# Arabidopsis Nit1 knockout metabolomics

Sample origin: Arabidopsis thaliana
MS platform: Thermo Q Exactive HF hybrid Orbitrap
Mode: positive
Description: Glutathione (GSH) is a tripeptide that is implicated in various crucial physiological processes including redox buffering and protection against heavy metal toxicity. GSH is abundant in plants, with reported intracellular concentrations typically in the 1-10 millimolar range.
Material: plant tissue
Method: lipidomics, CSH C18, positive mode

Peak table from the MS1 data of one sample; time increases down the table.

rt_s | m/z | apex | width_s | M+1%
361 | 579.5356 | 8.2e5 | 4 | 31
361 | 766.6527 | 8.0e5 | 4 | -
361 | 242.1209 | 7.1e5 | 17 | -
361 | 137.6546 | 7.0e5 | 3 | -
361 | 787.6016 | 6.3e5 | 3 | -
361 | 341.3056 | 6.3e5 | 4 | 31
361 | 475.4302 | 5.8e5 | 4 | -
361 | 795.5893 | 5.4e5 | 2 | -
361 | 452.4830 | 4.9e5 | 4 | -
361 | 137.6580 | 4.9e5 | 3 | -
361 | 852.6729 | 4.4e5 | 3 | 52
362 | 214.1006 | 9.1e5 | 7 | -
363 | 903.5643 | 1.8e6 | 4 | -
363 | 187.0618 | 9.3e5 | 15 | -
363 | 200.0740 | 8.5e5 | 16 | -
363 | 769.4902 | 6.1e5 | 3 | 42
363 | 428.3895 | 5.2e5 | 4 | 35
363 | 782.6459 | 1.2e6 | 6 | 64
363 | 209.0811 | 6.5e5 | 8 | -
363 | 812.5795 | 5.9e5 | 4 | 51
363 | 188.0551 | 5.9e5 | 14 | -
364 | 236.1679 | 2.0e6 | 14 | 10
364 | 131.1630 | 1.4e6 | 3 | -
364 | 810.5990 | 9.1e5 | 5 | -
364 | 840.6459 | 9.1e5 | 5 | -
364 | 214.1020 | 1.3e6 | 7 | -
364 | 236.0742 | 9.3e5 | 132 | -
365 | 654.6042 | 2.9e6 | 5 | 53
365 | 767.6342 | 2.3e6 | 3 | 46
365 | 187.0578 | 6.4e5 | 32 | -
365 | 811.6722 | 5.7e5 | 7 | -
365 | 996.7153 | 5.7e5 | 3 | 65
365 | 811.6032 | 4.8e5 | 4 | -
365 | 758.5698 | 4.3e5 | 7 | 38
365 | 258.0979 | 6.3e5 | 34 | -
365 | 144.1749 | 5.1e5 | 14 | -
366 | 801.6283 | 1.7e6 | 4 | -
366 | 969.6493 | 1.1e6 | 4 | 62
366 | 807.5874 | 7.4e5 | 4 | 22
366 | 815.6369 | 7.1e5 | 4 | -
